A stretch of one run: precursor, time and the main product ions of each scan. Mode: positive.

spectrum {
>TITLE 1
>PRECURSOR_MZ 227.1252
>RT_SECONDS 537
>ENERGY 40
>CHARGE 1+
# mz	relative abundance
90.977	999
158.964	181
227.124	135
}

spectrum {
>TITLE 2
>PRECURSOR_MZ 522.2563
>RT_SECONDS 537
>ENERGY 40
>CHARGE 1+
# mz	relative abundance
58.026	23
60.082	22
62.982	75
86.097	104
87.100	30
124.938	371
125.000	82
142.948	43
167.980	402
184.073	423
185.077	175
185.990	64
186.078	121
198.975	22
461.204	999
462.208	45
522.257	924
}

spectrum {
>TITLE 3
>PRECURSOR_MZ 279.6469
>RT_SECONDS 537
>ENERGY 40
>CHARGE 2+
# mz	relative abundance
56.966	112
67.055	128
81.070	166
86.097	286
95.086	142
104.107	201
109.101	64
112.991	109
120.519	69
125.000	261
129.524	402
131.001	56
138.530	204
148.532	211
157.537	287
180.957	72
181.026	101
184.073	363
240.100	510
241.104	55
244.214	70
262.225	144
270.642	138
279.647	999
319.195	501
320.199	84
337.205	330
338.208	69
}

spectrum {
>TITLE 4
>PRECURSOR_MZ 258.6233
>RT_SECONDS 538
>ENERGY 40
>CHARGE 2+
# mz	relative abundance
59.032	252
61.011	57
62.061	107
73.048	171
75.027	157
77.042	123
91.058	203
93.037	146
104.107	130
105.074	109
118.921	51
119.088	52
136.931	562
154.942	582
172.953	296
192.958	98
210.968	300
227.053	107
228.979	210
245.230	460
300.957	71
319.194	308
337.205	196
455.187	440
456.190	124
473.198	999
474.200	216
487.213	93
}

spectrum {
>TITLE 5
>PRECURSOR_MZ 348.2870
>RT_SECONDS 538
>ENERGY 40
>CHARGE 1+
# mz	relative abundance
56.966	47
71.952	10
95.086	13
97.968	9
110.976	17
131.002	18
149.012	16
214.239	78
300.956	21
316.195	14
317.179	401
320.229	10
331.263	11
334.205	38
335.189	83
348.288	999
}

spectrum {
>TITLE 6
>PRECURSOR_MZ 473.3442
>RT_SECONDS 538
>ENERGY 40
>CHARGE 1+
# mz	relative abundance
56.965	43
64.978	23
90.977	26
102.926	24
118.921	73
136.931	630
154.942	656
168.958	29
172.952	360
186.968	28
190.962	48
192.958	94
210.968	289
213.976	28
214.015	23
220.935	24
228.979	209
317.178	23
319.194	336
320.198	36
335.189	22
337.205	220
347.234	27
351.220	22
399.161	58
455.187	451
456.190	53
473.345	999
}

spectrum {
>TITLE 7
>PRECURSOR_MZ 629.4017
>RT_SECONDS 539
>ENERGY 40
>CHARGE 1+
# mz	relative abundance
69.930	30
69.935	23
119.084	11
201.038	19
203.053	22
300.971	24
323.146	31
417.225	63
443.238	17
457.257	12
471.268	11
485.289	20
486.298	15
499.301	21
514.327	19
553.312	13
569.344	521
570.348	20
629.402	999
}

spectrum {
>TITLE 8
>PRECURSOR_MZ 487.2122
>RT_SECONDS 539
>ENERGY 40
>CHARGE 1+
# mz	relative abundance
56.965	37
90.977	27
102.926	44
118.921	57
136.931	550
154.942	528
168.957	30
172.952	286
190.963	32
192.957	104
210.968	319
212.984	26
228.978	220
317.179	21
319.194	220
337.205	153
350.890	20
399.159	32
455.187	516
456.193	26
473.197	999
474.201	57
}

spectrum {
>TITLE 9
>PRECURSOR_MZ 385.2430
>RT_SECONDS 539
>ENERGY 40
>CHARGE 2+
# mz	relative abundance
57.070	48
62.061	98
69.070	84
83.086	78
135.117	51
136.931	252
154.942	257
172.953	117
192.958	90
210.968	188
213.914	76
213.939	278
219.211	65
228.979	94
237.222	52
254.248	190
258.624	243
259.126	67
300.980	66
319.194	204
337.205	116
339.221	61
353.236	48
399.160	46
455.186	428
456.191	84
473.198	999
474.202	218
}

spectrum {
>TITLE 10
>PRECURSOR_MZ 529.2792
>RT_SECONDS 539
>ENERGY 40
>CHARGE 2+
# mz	relative abundance
86.097	58
104.107	344
136.932	26
154.942	29
184.074	50
210.968	30
213.637	35
213.677	77
213.701	65
240.100	20
276.230	999
300.947	24
319.195	38
321.227	22
337.205	24
377.265	49
455.186	51
461.205	90
473.197	110
474.200	24
498.754	147
499.257	57
542.319	23
681.294	41
974.522	99
975.518	29
1035.571	21
}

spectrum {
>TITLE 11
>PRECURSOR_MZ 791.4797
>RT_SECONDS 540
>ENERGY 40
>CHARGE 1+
# mz	relative abundance
86.097	21
124.938	82
142.949	20
176.993	59
195.003	139
198.974	999
216.985	66
300.949	76
301.212	35
325.211	24
437.208	32
461.206	44
629.354	32
711.121	37
791.485	528
}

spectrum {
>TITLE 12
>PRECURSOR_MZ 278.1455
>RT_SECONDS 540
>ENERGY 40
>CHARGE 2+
# mz	relative abundance
55.055	88
67.055	382
69.071	117
79.055	82
81.070	521
83.086	85
93.070	155
95.086	473
107.086	129
109.101	325
121.101	125
123.117	186
131.002	330
135.117	124
137.132	83
147.031	168
147.117	69
149.012	189
149.132	97
156.036	133
161.132	70
163.148	107
173.132	72
214.283	66
243.211	230
261.221	533
278.146	999
293.053	69
}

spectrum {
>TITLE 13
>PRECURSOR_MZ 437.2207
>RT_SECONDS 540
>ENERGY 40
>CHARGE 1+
# mz	relative abundance
56.967	62
97.969	20
110.976	30
128.986	20
317.179	999
318.182	80
335.189	175
349.205	33
391.215	181
}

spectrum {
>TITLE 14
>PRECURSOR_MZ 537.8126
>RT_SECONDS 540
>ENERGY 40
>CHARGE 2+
# mz	relative abundance
81.070	38
86.097	177
98.976	120
104.107	170
112.991	87
125.000	130
131.002	66
149.012	29
158.996	137
177.007	48
181.995	36
184.073	560
199.028	29
213.865	78
240.100	65
282.279	40
293.054	42
319.194	242
320.199	32
337.205	152
337.273	31
339.221	33
369.678	46
462.206	45
502.328	36
504.345	27
537.812	999
555.285	45
}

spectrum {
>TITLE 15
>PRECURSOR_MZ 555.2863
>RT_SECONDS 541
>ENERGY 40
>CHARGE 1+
# mz	relative abundance
56.966	96
98.976	420
110.976	55
112.991	304
116.986	69
124.991	41
131.002	197
140.986	30
143.001	63
149.012	71
158.997	281
170.996	39
173.012	64
177.007	107
185.012	47
191.023	44
199.028	82
203.023	26
219.018	66
237.029	32
275.044	172
293.054	307
311.064	40
319.194	384
337.205	256
379.215	116
499.259	26
555.291	999
}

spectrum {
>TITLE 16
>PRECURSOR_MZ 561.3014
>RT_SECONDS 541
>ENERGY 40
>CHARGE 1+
# mz	relative abundance
62.982	63
88.998	37
90.977	59
104.993	237
116.992	84
119.008	43
135.003	29
136.931	26
137.019	110
147.003	46
154.942	23
165.000	22
177.014	29
207.025	32
220.935	28
259.079	999
281.061	272
288.922	87
299.071	893
300.964	57
325.211	246
385.220	37
456.190	31
474.199	50
561.300	864
}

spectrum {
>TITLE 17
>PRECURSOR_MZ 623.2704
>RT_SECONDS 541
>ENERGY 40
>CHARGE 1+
# mz	relative abundance
96.958	42
120.957	93
138.968	256
152.984	48
164.983	32
166.963	67
170.994	107
180.979	177
192.979	120
194.994	57
206.994	233
213.005	75
222.990	33
225.005	36
271.011	32
300.936	57
300.979	149
314.995	45
315.036	750
333.046	81
361.041	36
401.198	999
402.201	66
413.198	82
415.216	54
577.265	872
578.267	66
623.277	155
}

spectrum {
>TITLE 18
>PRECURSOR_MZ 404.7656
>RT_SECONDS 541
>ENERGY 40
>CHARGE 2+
# mz	relative abundance
56.965	22
67.055	58
69.071	34
81.070	62
93.070	22
95.086	54
97.029	27
98.976	40
109.102	24
112.991	21
123.044	39
131.002	166
147.031	123
149.012	137
156.036	62
191.023	29
203.024	24
215.285	40
217.038	20
278.146	999
278.647	283
279.148	24
293.054	45
319.195	25
}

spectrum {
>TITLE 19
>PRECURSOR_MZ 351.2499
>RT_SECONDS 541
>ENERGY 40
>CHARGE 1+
# mz	relative abundance
56.964	73
56.967	66
81.068	28
90.975	33
95.084	28
110.973	41
128.983	25
282.905	26
300.972	33
319.194	999
320.198	122
335.294	63
337.205	748
338.209	99
351.252	659
}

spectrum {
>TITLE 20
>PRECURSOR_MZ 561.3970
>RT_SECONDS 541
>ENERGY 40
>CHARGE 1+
# mz	relative abundance
62.983	58
88.998	34
90.977	36
104.993	209
116.993	77
119.008	46
135.003	27
136.931	18
137.019	107
147.003	38
154.942	19
165.001	18
177.014	24
191.030	18
207.024	24
220.935	18
259.079	820
260.082	25
281.061	246
288.921	35
299.071	805
300.075	21
300.970	34
325.211	224
385.221	36
456.191	23
474.201	41
561.399	999
}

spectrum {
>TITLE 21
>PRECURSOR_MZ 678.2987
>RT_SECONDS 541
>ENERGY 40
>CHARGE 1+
# mz	relative abundance
146.982	24
185.043	27
300.940	23
300.983	35
347.095	43
348.098	30
515.319	266
516.323	999
517.329	23
542.321	39
}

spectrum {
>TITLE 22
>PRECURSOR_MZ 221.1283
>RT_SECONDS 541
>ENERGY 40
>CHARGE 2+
# mz	relative abundance
58.066	217
67.055	10
74.060	9
81.070	23
90.977	350
93.070	7
95.086	25
96.081	16
104.107	7
109.101	10
121.101	7
138.091	30
148.076	18
160.076	20
162.127	13
218.119	10
221.128	999
}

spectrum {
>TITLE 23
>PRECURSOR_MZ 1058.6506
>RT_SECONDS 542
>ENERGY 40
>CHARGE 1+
# mz	relative abundance
146.982	274
151.047	134
300.956	634
483.252	197
542.322	999
}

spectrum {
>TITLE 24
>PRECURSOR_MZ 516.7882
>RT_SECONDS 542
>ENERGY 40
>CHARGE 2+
# mz	relative abundance
81.070	34
86.097	172
98.976	48
104.107	999
105.110	49
136.931	232
146.982	233
154.942	178
158.996	56
172.952	62
192.957	61
210.968	113
228.978	49
300.973	56
311.257	68
319.194	189
337.205	111
362.237	38
455.187	183
457.232	536
458.236	118
459.238	49
460.213	40
473.197	487
474.201	105
971.514	74
989.524	80
990.528	40
}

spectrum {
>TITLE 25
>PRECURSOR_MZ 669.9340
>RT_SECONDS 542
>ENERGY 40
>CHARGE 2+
# mz	relative abundance
98.976	285
104.107	111
112.991	167
125.000	198
131.002	107
158.997	230
163.015	134
177.007	70
184.074	505
213.812	240
275.043	57
293.055	92
300.963	82
319.194	437
337.204	326
369.679	88
502.329	280
503.333	61
504.344	305
505.349	65
528.809	101
529.306	59
529.816	68
530.314	62
555.283	283
556.288	69
601.519	74
669.934	999
}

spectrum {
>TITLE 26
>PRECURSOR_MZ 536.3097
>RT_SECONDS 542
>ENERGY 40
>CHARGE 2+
# mz	relative abundance
81.070	61
83.086	17
93.071	18
95.086	56
97.029	35
98.976	53
109.101	22
112.991	42
124.938	48
131.002	176
147.031	135
149.012	81
156.036	79
158.996	45
181.995	162
191.022	27
197.120	34
203.023	23
215.326	27
278.146	186
278.648	39
293.055	62
311.065	20
319.195	82
337.204	43
455.284	38
461.204	215
536.313	999
}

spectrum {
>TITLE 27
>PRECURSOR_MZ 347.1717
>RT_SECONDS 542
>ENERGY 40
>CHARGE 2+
# mz	relative abundance
57.071	94
71.086	57
73.029	36
85.102	32
95.086	29
97.029	31
98.976	43
112.991	25
131.001	168
147.031	122
149.012	106
156.036	65
158.997	39
170.996	22
191.023	50
203.023	36
217.039	27
219.052	35
228.058	35
266.146	127
266.648	25
293.054	108
300.964	57
311.065	38
313.203	32
334.205	31
338.165	27
347.172	999
}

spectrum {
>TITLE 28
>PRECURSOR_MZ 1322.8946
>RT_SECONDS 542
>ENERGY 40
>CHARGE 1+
# mz	relative abundance
95.086	72
146.981	225
221.795	59
300.940	103
300.982	282
709.729	117
747.488	185
806.564	999
807.566	69
}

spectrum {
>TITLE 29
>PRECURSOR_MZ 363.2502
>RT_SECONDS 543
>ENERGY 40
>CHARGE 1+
# mz	relative abundance
56.965	11
57.070	7
84.960	35
90.977	237
136.861	6
158.964	130
226.952	90
281.160	9
300.942	11
300.982	16
317.200	24
333.191	10
334.203	10
335.208	114
347.173	27
347.670	6
349.167	12
353.223	8
363.249	999
}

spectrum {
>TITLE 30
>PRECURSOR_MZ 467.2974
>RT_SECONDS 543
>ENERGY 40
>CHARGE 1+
# mz	relative abundance
51.920	28
51.923	13
51.926	14
51.929	7
64.978	11
158.928	6
194.937	12
232.929	7
250.937	6
262.922	10
300.979	15
435.351	8
467.298	999
}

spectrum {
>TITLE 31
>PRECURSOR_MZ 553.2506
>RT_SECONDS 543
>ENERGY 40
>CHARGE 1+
# mz	relative abundance
124.938	123
142.948	24
198.974	999
216.985	73
276.230	33
300.230	89
461.205	79
553.250	788
}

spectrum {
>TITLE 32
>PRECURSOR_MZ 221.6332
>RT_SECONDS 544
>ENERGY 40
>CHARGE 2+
# mz	relative abundance
58.066	551
62.473	27
67.055	51
74.061	24
81.070	66
90.977	999
95.086	89
96.081	63
104.107	22
107.086	26
109.101	31
121.101	36
138.091	74
148.076	30
160.076	32
162.128	26
187.148	48
205.159	50
300.961	67
}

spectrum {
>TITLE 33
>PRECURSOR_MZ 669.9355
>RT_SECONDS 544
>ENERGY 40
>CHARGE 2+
# mz	relative abundance
98.976	328
104.107	153
112.991	209
125.000	238
131.001	130
158.997	268
163.016	156
177.007	111
184.073	599
199.028	75
214.741	167
214.767	189
293.054	120
300.969	106
319.194	495
337.205	354
338.206	76
339.218	68
502.328	356
503.328	83
504.344	311
528.807	116
529.813	141
530.315	70
555.282	331
556.285	77
601.516	89
669.934	999
}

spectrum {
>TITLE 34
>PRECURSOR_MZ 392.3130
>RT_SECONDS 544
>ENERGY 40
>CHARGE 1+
# mz	relative abundance
57.070	27
58.066	24
64.978	30
81.019	87
86.097	35
90.977	31
94.027	51
95.086	32
107.085	25
109.102	22
133.101	22
138.016	36
147.117	22
155.043	321
192.137	30
207.159	22
214.782	35
221.175	30
250.178	57
262.178	999
263.182	78
276.194	57
300.959	33
318.182	75
319.192	40
374.304	99
376.247	155
392.313	423
}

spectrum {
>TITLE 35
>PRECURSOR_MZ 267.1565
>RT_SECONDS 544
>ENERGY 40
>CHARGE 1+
# mz	relative abundance
55.055	13
55.058	10
56.966	14
69.071	19
81.070	19
83.086	15
86.097	13
90.996	9
104.107	16
131.001	11
136.062	34
184.073	16
198.905	14
267.156	999
}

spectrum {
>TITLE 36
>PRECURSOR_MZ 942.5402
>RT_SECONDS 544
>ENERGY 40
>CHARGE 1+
# mz	relative abundance
81.070	301
119.839	216
146.981	561
265.315	252
300.943	957
301.003	445
478.555	246
747.488	410
806.563	999
}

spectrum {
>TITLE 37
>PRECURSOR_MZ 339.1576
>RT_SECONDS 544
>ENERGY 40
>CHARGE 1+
# mz	relative abundance
56.965	9
69.070	10
81.070	9
84.960	78
95.086	11
142.938	377
291.184	10
293.197	32
300.950	8
309.193	22
310.207	14
311.209	148
312.209	9
339.158	999
}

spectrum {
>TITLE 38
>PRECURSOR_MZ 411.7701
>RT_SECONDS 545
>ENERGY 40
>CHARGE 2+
# mz	relative abundance
67.055	59
69.071	62
71.074	116
81.071	74
83.086	47
86.097	653
95.086	72
110.976	47
125.000	237
163.016	250
180.957	67
184.074	110
198.969	63
213.721	112
319.194	999
320.198	217
321.210	507
322.214	71
337.205	691
338.209	154
339.221	693
340.224	107
351.221	80
353.236	76
502.329	575
503.332	205
504.345	683
505.348	157
}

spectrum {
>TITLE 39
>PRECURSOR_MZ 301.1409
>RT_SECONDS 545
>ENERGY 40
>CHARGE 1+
# mz	relative abundance
245.079	19
301.142	999
}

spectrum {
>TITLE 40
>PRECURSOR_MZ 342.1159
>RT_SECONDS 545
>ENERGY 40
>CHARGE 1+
# mz	relative abundance
62.982	13
88.953	27
90.977	12
144.934	14
181.050	10
215.910	53
294.168	9
296.189	12
300.943	11
300.979	11
310.205	7
312.184	11
314.198	67
315.201	6
332.211	7
342.116	999
}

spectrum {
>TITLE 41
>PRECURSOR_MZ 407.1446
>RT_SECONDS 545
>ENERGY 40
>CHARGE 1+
# mz	relative abundance
90.977	26
142.939	291
277.232	39
300.979	24
339.157	999
340.160	88
}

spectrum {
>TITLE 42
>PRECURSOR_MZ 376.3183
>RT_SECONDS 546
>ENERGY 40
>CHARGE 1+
# mz	relative abundance
216.995	10
217.022	18
300.944	6
300.980	7
348.221	6
350.238	9
376.318	999
}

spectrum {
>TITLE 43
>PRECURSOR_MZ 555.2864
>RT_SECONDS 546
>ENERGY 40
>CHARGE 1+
# mz	relative abundance
56.966	67
90.977	74
98.976	330
112.991	230
116.986	51
124.937	53
131.002	161
140.986	33
143.002	60
149.013	55
158.997	232
173.013	45
177.007	89
185.013	34
198.974	288
199.028	55
199.977	78
200.978	83
219.018	46
275.044	165
293.055	234
300.955	70
311.065	44
319.194	311
337.205	209
379.216	76
418.895	37
555.289	999
}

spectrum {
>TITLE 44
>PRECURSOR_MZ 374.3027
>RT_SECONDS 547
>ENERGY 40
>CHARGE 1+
# mz	relative abundance
50.055	7
73.047	9
80.018	5
90.977	6
91.058	16
93.061	6
114.914	7
300.979	15
342.195	7
358.069	7
360.030	18
361.033	9
374.304	999
}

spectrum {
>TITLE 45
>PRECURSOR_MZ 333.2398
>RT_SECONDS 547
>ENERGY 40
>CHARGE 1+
# mz	relative abundance
50.047	7
56.965	16
68.088	9
84.960	10
93.070	9
135.003	77
170.011	9
264.959	9
296.717	9
300.975	31
301.078	30
301.141	28
301.213	30
305.179	9
333.240	999
}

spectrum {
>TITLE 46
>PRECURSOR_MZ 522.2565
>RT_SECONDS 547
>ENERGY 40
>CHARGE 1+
# mz	relative abundance
58.030	24
124.938	280
142.948	49
167.980	21
184.073	33
198.974	999
216.985	121
448.219	23
461.203	55
522.257	949
}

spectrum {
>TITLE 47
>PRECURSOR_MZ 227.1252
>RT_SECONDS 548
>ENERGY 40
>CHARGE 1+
# mz	relative abundance
90.977	999
158.964	186
213.819	21
227.124	114
}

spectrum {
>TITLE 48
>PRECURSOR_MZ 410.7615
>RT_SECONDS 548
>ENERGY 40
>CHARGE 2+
# mz	relative abundance
67.055	58
69.071	42
71.074	75
81.070	68
83.086	34
86.097	475
95.086	55
125.000	158
162.947	32
163.015	182
180.957	41
181.026	36
184.073	77
198.967	30
213.644	100
270.641	36
319.194	999
320.198	82
321.210	259
337.205	680
338.208	51
339.220	400
351.220	89
353.236	39
443.256	35
502.329	662
503.332	79
504.344	409
}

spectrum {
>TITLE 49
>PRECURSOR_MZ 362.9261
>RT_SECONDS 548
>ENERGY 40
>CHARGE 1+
# mz	relative abundance
56.965	50
84.960	226
90.977	999
102.971	26
158.964	539
215.108	55
215.145	20
226.951	411
238.111	29
262.148	34
280.158	104
281.162	32
314.177	51
316.194	118
317.200	50
332.190	54
334.205	603
335.209	222
349.167	32
352.216	29
}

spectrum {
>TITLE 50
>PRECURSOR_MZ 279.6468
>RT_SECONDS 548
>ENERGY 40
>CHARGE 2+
# mz	relative abundance
55.055	104
67.055	233
69.071	153
81.070	342
83.086	113
86.097	168
95.086	315
104.107	229
109.102	222
112.991	106
123.117	112
129.524	311
138.530	129
148.532	185
149.023	190
157.538	325
184.073	269
201.046	164
219.057	174
232.928	109
240.100	212
244.215	124
245.226	113
262.225	276
263.237	183
279.647	999
319.195	240
337.205	157
}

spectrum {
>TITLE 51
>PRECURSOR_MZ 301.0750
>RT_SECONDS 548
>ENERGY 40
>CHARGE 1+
# mz	relative abundance
216.064	47
216.099	106
216.143	45
301.079	999
}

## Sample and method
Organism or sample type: Triticum aestivum
MS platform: Thermo Q Exactive HF-X Orbitrap
Run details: material: grain; extract: 80% methanol; method: positive polarity, C18; strain: Zhoumai 22; cultivar: ZM22; chromatography: Reversed phase; Thermo Hypersil GOLD C18 (100 x 2.1mm, 1.9um)
Project: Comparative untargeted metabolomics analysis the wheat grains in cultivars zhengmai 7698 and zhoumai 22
